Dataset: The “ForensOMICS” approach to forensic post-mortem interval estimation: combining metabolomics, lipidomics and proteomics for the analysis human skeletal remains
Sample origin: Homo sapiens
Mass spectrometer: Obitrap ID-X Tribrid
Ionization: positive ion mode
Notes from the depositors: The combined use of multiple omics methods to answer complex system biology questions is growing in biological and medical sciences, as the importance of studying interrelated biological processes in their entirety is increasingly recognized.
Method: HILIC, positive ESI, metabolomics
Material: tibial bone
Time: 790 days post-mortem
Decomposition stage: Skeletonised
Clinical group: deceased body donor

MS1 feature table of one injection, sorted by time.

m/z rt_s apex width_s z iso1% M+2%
441.2447 472 6.7e4 5 - - -
335.1314 472 6.1e4 5 - - -
527.3172 472 5.9e4 3 - - -
866.0955 472 5.8e4 4 - - -
442.2401 472 5.7e4 5 - - -
732.4596 472 5.6e4 5 - - -
143.1173 472 5.3e4 4 - - -
688.4328 472 5.0e4 10 - - -
554.0572 472 4.9e4 18 - - -
538.3432 472 4.9e4 5 - - -
428.2492 472 4.7e4 6 - - -
558.2865 472 4.4e4 5 - - -
300.1543 473 1.6e5 4 - - -
358.2073 473 8.0e4 5 - - -
246.1439 473 8.0e4 4 - - -
443.2238 473 6.3e4 3 - - -
465.2447 473 5.5e4 5 - - -
313.1495 473 2.9e5 5 1 16 -
240.1334 473 1.5e5 4 - - -
230.1603 473 1.4e5 3 - - -
992.7425 473 1.1e5 3 - - -
173.4623 473 1.1e5 3 - - -
296.1230 473 8.1e4 5 - - -
629.4688 473 5.5e4 4 - - -
843.5809 473 4.7e4 8 - - -
230.1855 473 4.4e4 4 - - -
200.1386 474 8.2e4 4 - - -
400.1857 474 4.5e4 3 - - -
484.2391 475 8.5e4 6 1 25 -
290.0015 475 5.5e4 5 - - -
283.0491 476 8.4e4 4 - - -
391.0532 476 5.3e4 4 - - -
715.0622 476 1.1e5 4 - - -
147.0759 476 7.9e4 5 - - -
717.0591 476 6.9e4 4 - - -
446.0530 476 6.2e4 4 - - -
709.0711 476 6.0e4 4 - - -
444.0559 476 5.8e4 4 - - -
131.0810 476 4.4e4 6 - - -
713.0650 477 1.7e5 4 - - -
